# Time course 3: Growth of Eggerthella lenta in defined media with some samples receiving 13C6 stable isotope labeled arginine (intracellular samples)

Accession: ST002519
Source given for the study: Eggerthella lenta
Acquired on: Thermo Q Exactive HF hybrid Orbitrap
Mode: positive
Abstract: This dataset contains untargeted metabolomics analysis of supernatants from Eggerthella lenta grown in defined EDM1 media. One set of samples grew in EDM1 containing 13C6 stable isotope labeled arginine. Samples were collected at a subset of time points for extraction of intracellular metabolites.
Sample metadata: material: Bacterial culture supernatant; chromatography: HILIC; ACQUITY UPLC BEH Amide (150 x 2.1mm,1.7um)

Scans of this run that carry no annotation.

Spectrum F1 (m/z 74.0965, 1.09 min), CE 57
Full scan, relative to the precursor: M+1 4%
Peak m/z:
56.050,74.097
Abund:
2,100

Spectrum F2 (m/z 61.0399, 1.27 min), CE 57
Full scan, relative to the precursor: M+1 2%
Peak m/z:
61.040
Abund:
100

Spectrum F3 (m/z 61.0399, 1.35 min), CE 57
Peak m/z:
61.040
Abund:
100

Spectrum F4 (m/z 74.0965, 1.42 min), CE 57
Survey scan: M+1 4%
Peak m/z:
56.050,74.097
Abund:
2,100

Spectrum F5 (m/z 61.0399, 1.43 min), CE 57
Peak m/z:
51.080,61.040
Abund:
1,100

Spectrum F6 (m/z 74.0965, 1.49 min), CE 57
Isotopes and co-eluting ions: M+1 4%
Peak m/z:
56.050,74.097
Abund:
2,100

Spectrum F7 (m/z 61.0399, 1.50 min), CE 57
Peak m/z:
61.040
Abund:
100

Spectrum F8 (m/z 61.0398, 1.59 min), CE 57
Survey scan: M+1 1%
Peak m/z:
51.050,61.040
Abund:
1,100

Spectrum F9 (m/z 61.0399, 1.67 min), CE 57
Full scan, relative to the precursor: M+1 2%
Peak m/z:
61.040
Abund:
100

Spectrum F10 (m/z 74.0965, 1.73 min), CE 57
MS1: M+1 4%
Peak m/z:
56.050,74.097
Abund:
1,100

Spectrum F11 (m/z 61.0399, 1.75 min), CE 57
Peak m/z:
61.040
Abund:
100

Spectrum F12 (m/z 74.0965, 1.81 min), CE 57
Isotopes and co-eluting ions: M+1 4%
Peak m/z:
56.050,74.097
Abund:
1,100

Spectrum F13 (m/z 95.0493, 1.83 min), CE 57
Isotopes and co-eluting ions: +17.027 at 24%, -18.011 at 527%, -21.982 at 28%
Peak m/z:
54.947,70.942,78.034,88.953
Abund:
82,100,58,59

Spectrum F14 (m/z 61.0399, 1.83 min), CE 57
Peak m/z:
55.968,61.040
Abund:
1,100

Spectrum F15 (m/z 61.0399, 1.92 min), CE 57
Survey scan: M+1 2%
Peak m/z:
61.040
Abund:
100

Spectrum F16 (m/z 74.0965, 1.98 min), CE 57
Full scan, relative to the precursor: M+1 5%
Peak m/z:
56.050,74.097
Abund:
1,100

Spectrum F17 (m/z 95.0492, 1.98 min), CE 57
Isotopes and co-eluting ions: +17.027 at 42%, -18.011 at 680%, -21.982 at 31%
Peak m/z:
54.947,70.942,78.034,88.952
Abund:
49,100,75,51

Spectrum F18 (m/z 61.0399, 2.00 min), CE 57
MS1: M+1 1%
Peak m/z:
61.040
Abund:
100

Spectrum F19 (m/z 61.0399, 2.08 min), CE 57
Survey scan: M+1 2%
Peak m/z:
61.040
Abund:
100

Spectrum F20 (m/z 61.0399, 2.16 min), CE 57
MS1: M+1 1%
Peak m/z:
61.040
Abund:
100

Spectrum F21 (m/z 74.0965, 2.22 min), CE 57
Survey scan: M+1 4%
Peak m/z:
56.050,74.097
Abund:
1,100

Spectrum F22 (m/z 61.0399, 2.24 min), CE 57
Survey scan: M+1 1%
Peak m/z:
61.040
Abund:
100

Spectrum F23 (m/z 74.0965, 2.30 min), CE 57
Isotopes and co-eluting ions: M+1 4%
Peak m/z:
56.050,74.097
Abund:
1,100

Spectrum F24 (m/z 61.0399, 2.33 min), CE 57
Peak m/z:
61.040
Abund:
100

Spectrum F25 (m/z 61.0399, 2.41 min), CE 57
Peak m/z:
59.914,61.040
Abund:
1,100

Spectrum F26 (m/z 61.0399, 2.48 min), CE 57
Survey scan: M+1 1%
Peak m/z:
52.019,61.040
Abund:
1,100

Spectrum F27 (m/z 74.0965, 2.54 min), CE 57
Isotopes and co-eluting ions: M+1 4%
Peak m/z:
56.050,74.097
Abund:
1,100

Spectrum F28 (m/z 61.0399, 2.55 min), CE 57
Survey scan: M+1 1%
Peak m/z:
61.040
Abund:
100

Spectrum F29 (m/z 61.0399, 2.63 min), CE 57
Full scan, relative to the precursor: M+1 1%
Peak m/z:
61.040
Abund:
100

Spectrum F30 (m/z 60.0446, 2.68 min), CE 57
Peak m/z:
60.045,60.081
Abund:
100,4

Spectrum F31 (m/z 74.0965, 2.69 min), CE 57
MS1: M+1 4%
Peak m/z:
56.050,74.097
Abund:
1,100

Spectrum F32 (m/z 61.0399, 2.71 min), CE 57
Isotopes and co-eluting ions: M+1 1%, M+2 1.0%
Peak m/z:
61.040
Abund:
100

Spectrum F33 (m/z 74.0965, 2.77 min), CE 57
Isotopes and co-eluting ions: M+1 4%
Peak m/z:
56.050,74.097
Abund:
1,100

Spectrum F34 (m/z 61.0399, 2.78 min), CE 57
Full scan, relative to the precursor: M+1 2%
Peak m/z:
61.040
Abund:
100

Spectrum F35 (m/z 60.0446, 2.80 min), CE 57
Peak m/z:
60.045,60.081
Abund:
100,4

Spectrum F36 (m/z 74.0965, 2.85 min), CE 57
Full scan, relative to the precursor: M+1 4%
Peak m/z:
56.050,74.097
Abund:
1,100

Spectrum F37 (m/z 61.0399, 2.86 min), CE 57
Peak m/z:
57.894,61.040
Abund:
1,100

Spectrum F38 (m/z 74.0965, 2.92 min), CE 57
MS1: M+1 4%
Peak m/z:
56.050,74.097
Abund:
1,100

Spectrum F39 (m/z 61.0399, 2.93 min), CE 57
Peak m/z:
58.204,61.040
Abund:
1,100

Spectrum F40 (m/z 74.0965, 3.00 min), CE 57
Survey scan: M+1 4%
Peak m/z:
56.050,74.097
Abund:
1,100
